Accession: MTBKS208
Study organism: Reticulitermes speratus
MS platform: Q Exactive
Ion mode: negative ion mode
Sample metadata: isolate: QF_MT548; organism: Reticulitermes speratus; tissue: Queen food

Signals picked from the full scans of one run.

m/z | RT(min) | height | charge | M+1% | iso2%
297.8871 | 42.39 | 8.5e3 | - | - | -
278.9886 | 42.47 | 1.5e4 | - | - | -
469.7841 | 42.50 | 4.2e4 | - | - | -
502.7833 | 42.50 | 3.7e4 | - | - | -
557.8372 | 42.50 | 3.2e4 | - | - | -
352.8557 | 42.50 | 2.8e4 | - | - | -
498.7904 | 42.50 | 1.9e4 | - | - | -
481.7989 | 42.55 | 1.0e4 | - | - | -
568.8357 | 42.58 | 6.6e4 | - | - | -
668.7720 | 42.58 | 4.5e4 | - | - | -
684.7458 | 42.58 | 3.1e4 | - | - | -
636.8238 | 42.58 | 2.8e4 | - | - | -
534.7944 | 42.58 | 2.7e4 | - | - | -
558.8066 | 42.58 | 1.5e4 | - | - | -
804.7480 | 42.58 | 1.4e4 | - | - | -
536.8877 | 42.58 | 1.3e4 | - | - | -
592.7530 | 42.58 | 1.3e4 | - | - | -
904.6842 | 42.58 | 1.1e4 | - | - | -
726.7318 | 42.58 | 1.1e4 | - | - | -
638.8228 | 42.58 | 9.4e3 | - | - | -
438.8172 | 42.58 | 9.1e3 | - | - | -
710.7575 | 42.58 | 8.4e3 | - | - | -
484.8738 | 42.61 | 8.4e4 | - | - | -
584.8098 | 42.61 | 8.4e4 | - | - | -
532.7958 | 42.61 | 6.8e4 | - | - | -
600.7840 | 42.61 | 6.4e4 | - | - | -
652.7980 | 42.61 | 4.3e4 | - | - | -
502.8460 | 42.61 | 3.5e4 | - | - | -
464.8076 | 42.61 | 3.2e4 | - | - | -
533.8135 | 42.61 | 3.1e4 | - | - | -
490.8183 | 42.61 | 2.6e4 | - | - | -
508.7900 | 42.61 | 1.7e4 | - | - | -
548.7700 | 42.61 | 1.6e4 | - | - | -
700.7211 | 42.61 | 9.7e3 | - | - | -
619.7954 | 42.61 | 9.6e3 | - | - | -
691.7782 | 42.61 | 9.1e3 | - | - | -
888.7102 | 42.61 | 9.0e3 | - | - | -
872.7365 | 42.61 | 8.7e3 | - | - | -
633.7486 | 42.61 | 8.6e3 | - | - | -
282.9078 | 42.65 | 4.2e4 | - | - | -
322.8946 | 42.65 | 2.2e4 | - | - | -
366.8696 | 42.68 | 4.3e4 | - | - | -
616.7581 | 42.68 | 3.0e4 | - | - | -
736.7601 | 42.68 | 2.8e4 | - | - | -
752.7340 | 42.68 | 2.2e4 | - | - | -
549.7867 | 42.68 | 1.8e4 | - | - | -
570.8342 | 42.68 | 1.7e4 | - | - | -
654.7963 | 42.68 | 1.6e4 | - | - | -
585.8272 | 42.68 | 1.5e4 | - | - | -
836.6960 | 42.68 | 1.4e4 | - | - | -
630.8047 | 42.68 | 1.0e4 | - | - | -
560.8044 | 42.68 | 9.6e3 | - | - | -
603.7990 | 42.68 | 9.2e3 | - | - | -
674.7180 | 42.68 | 8.5e3 | - | - | -
806.7478 | 42.68 | 8.2e3 | - | - | -
500.7877 | 42.71 | 6.7e4 | - | - | -
465.8244 | 42.71 | 3.0e4 | - | - | -
602.7824 | 42.76 | 2.7e4 | - | - | -
586.8082 | 42.76 | 2.6e4 | - | - | -
281.9133 | 42.76 | 1.7e4 | - | - | -
265.9392 | 42.76 | 1.5e4 | - | - | -
620.8498 | 42.76 | 1.3e4 | - | - | -
738.7591 | 42.76 | 1.1e4 | - | - | -
810.6948 | 42.76 | 9.2e3 | - | - | -
365.8879 | 43.03 | 4.3e4 | - | - | -
350.8955 | 43.03 | 3.4e4 | - | - | -
390.8835 | 43.03 | 1.0e4 | - | - | -
306.9391 | 43.03 | 8.5e3 | - | - | -
485.8763 | 43.03 | 8.3e3 | - | - | -
400.9116 | 43.06 | 5.5e4 | - | - | -
468.8995 | 43.06 | 3.4e4 | - | - | -
466.8060 | 43.06 | 1.5e4 | - | - | -
535.8108 | 43.06 | 1.2e4 | - | - | -
408.8544 | 43.06 | 1.2e4 | - | - | -
242.9399 | 43.06 | 9.1e3 | - | - | -
469.7839 | 43.09 | 9.7e4 | - | - | -
557.8372 | 43.09 | 7.3e4 | - | - | -
539.7905 | 43.09 | 4.8e4 | - | - | -
352.8555 | 43.09 | 3.0e4 | - | - | -
553.7457 | 43.09 | 2.7e4 | - | - | -
390.8722 | 43.09 | 1.2e4 | - | - | -
277.1459 | 43.14 | 1.6e4 | - | - | -
418.8835 | 43.23 | 2.3e4 | - | - | -
238.9325 | 43.23 | 1.3e4 | - | - | -
501.8660 | 43.29 | 1.8e4 | - | - | -
507.8087 | 43.35 | 9.0e3 | - | - | -
788.7739 | 43.39 | 1.0e4 | - | - | -
501.8501 | 43.39 | 1.0e4 | - | - | -
324.8920 | 43.41 | 9.6e3 | - | - | -
517.8398 | 43.44 | 3.1e4 | - | - | -
380.8459 | 43.61 | 6.7e4 | 1 | 7 | 32
406.8566 | 43.61 | 2.2e4 | - | - | -
397.8364 | 43.61 | 1.6e4 | - | - | -
524.7644 | 43.61 | 1.0e4 | - | - | -
498.7884 | 43.74 | 5.7e4 | - | - | -
502.7831 | 43.74 | 4.3e4 | - | - | -
501.7891 | 43.74 | 1.7e4 | - | - | -
496.7930 | 43.74 | 1.4e4 | - | - | -
558.8397 | 43.74 | 1.3e4 | - | - | -
366.9066 | 43.74 | 9.3e3 | - | - | -
